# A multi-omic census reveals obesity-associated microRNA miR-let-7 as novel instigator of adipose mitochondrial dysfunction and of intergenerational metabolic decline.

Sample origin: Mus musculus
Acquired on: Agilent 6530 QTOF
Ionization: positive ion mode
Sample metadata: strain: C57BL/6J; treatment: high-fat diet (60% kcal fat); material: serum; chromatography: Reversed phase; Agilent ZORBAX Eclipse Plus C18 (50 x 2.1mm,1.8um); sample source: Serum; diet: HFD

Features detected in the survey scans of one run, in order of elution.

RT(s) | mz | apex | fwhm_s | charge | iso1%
61 | 206.042 | 1.4e3 | 2 | - | -
61 | 209.018 | 1.2e3 | 4 | - | -
61 | 115.038 | 3.5e3 | 5 | - | -
61 | 272.795 | 1.2e3 | 9 | - | -
61 | 340.792 | 1.0e3 | 3 | - | -
61 | 285.979 | 9.6e2 | 2 | - | -
62 | 285.902 | 9.2e2 | 4 | - | -
62 | 506.625 | 8.4e2 | 6 | - | -
62 | 578.820 | 8.0e2 | 3 | - | -
62 | 376.734 | 7.5e2 | 6 | - | -
62 | 273.048 | 3.7e3 | 4 | - | -
62 | 198.089 | 2.7e3 | 6 | - | -
62 | 130.083 | 2.3e3 | 10 | - | -
62 | 185.040 | 1.9e3 | 15 | - | -
62 | 244.076 | 1.6e3 | 1 | - | -
62 | 224.880 | 1.1e3 | 2 | - | -
62 | 380.930 | 1.1e3 | 3 | - | -
62 | 152.027 | 1.1e3 | 4 | - | -
62 | 171.074 | 1.0e3 | 3 | - | -
62 | 456.713 | 9.3e2 | 4 | - | -
62 | 338.800 | 8.5e2 | 2 | - | -
62 | 142.944 | 4.1e3 | 21 | - | -
62 | 323.003 | 2.1e3 | 8 | - | -
62 | 367.220 | 1.5e3 | 3 | - | -
62 | 380.213 | 1.4e3 | 2 | - | -
62 | 287.120 | 1.3e3 | 2 | - | -
62 | 263.007 | 1.2e3 | 4 | - | -
62 | 312.785 | 1.1e3 | 4 | - | -
62 | 396.210 | 1.1e3 | 2 | - | -
62 | 518.856 | 9.5e2 | 4 | - | -
62 | 251.156 | 9.3e2 | 3 | - | -
62 | 98.060 | 9.2e2 | 4 | - | -
62 | 347.020 | 8.2e2 | 3 | - | -
62 | 508.832 | 7.9e2 | 2 | - | -
62 | 398.756 | 7.6e2 | 7 | - | -
63 | 141.067 | 2.5e3 | 3 | - | -
63 | 316.778 | 1.0e3 | 10 | - | -
63 | 197.096 | 9.2e2 | 4 | - | -
63 | 232.139 | 7.6e2 | 2 | - | -
63 | 188.127 | 1.9e3 | 4 | - | -
63 | 344.982 | 1.4e3 | 7 | - | -
63 | 247.128 | 1.4e3 | 3 | - | -
63 | 231.138 | 1.4e3 | 3 | - | -
63 | 190.144 | 3.9e3 | 2 | - | -
63 | 155.054 | 2.3e3 | 3 | - | -
63 | 430.696 | 1.6e3 | 4 | - | -
63 | 255.101 | 1.3e3 | 2 | - | -
63 | 282.837 | 1.2e3 | 5 | - | -
63 | 396.757 | 7.4e2 | 6 | - | -
63 | 338.797 | 7.3e2 | 4 | - | -
64 | 222.882 | 2.4e3 | 6 | - | -
64 | 271.040 | 1.7e3 | 9 | - | -
64 | 402.945 | 1.6e3 | 2 | - | -
64 | 216.921 | 1.3e3 | 4 | - | -
64 | 520.858 | 8.8e2 | 5 | - | -
64 | 212.836 | 8.8e2 | 4 | - | -
64 | 191.143 | 8.4e2 | 2 | - | -
64 | 278.123 | 7.6e2 | 3 | - | -
64 | 460.900 | 7.6e2 | 7 | - | -
64 | 369.005 | 7.0e2 | 4 | - | -
64 | 120.987 | 2.3e3 | 3 | - | -
64 | 280.841 | 1.8e3 | 5 | - | -
64 | 180.899 | 1.6e3 | 11 | - | -
64 | 247.021 | 1.3e3 | 3 | - | -
64 | 65.019 | 9.8e2 | 6 | - | -
64 | 123.056 | 8.4e2 | 3 | - | -
64 | 258.859 | 8.1e2 | 3 | - | -
64 | 194.115 | 1.1e3 | 2 | - | -
64 | 138.051 | 1.0e3 | 3 | - | -
64 | 178.062 | 9.1e2 | 5 | - | -
64 | 104.994 | 8.2e2 | 5 | - | -
65 | 206.894 | 1.7e3 | 8 | - | -
65 | 216.924 | 1.3e3 | 2 | - | -
65 | 208.892 | 1.1e3 | 9 | - | -
65 | 259.092 | 1.0e3 | 2 | - | -
65 | 200.859 | 7.3e2 | 4 | - | -
65 | 173.090 | 7.1e2 | 2 | - | -
65 | 119.016 | 2.9e3 | 3 | - | -
65 | 150.111 | 2.7e3 | 4 | - | -
65 | 134.115 | 8.6e2 | 4 | - | -
65 | 156.074 | 3.0e3 | 5 | - | -
65 | 150.113 | 2.4e3 | 4 | - | -
65 | 293.176 | 1.8e3 | 2 | - | -
65 | 148.088 | 1.6e3 | 5 | - | -
65 | 177.127 | 9.9e2 | 3 | - | -
65 | 819.036 | 9.5e2 | 3 | - | -
65 | 960.961 | 7.4e2 | 3 | - | -
66 | 225.034 | 4.2e3 | 9 | - | -
66 | 507.950 | 3.1e3 | 3 | - | -
66 | 572.096 | 2.3e3 | 4 | 1 | 25
66 | 511.985 | 2.3e3 | 4 | - | -
66 | 509.948 | 2.1e3 | 2 | - | -
66 | 170.090 | 1.5e3 | 6 | - | -
66 | 567.907 | 1.4e3 | 4 | - | -
66 | 533.964 | 1.4e3 | 4 | - | -
66 | 465.148 | 1.4e3 | 4 | - | -
66 | 217.117 | 1.3e3 | 4 | - | -
66 | 565.908 | 1.3e3 | 2 | - | -
66 | 591.922 | 1.1e3 | 3 | - | -
66 | 471.974 | 1.1e3 | 4 | - | -
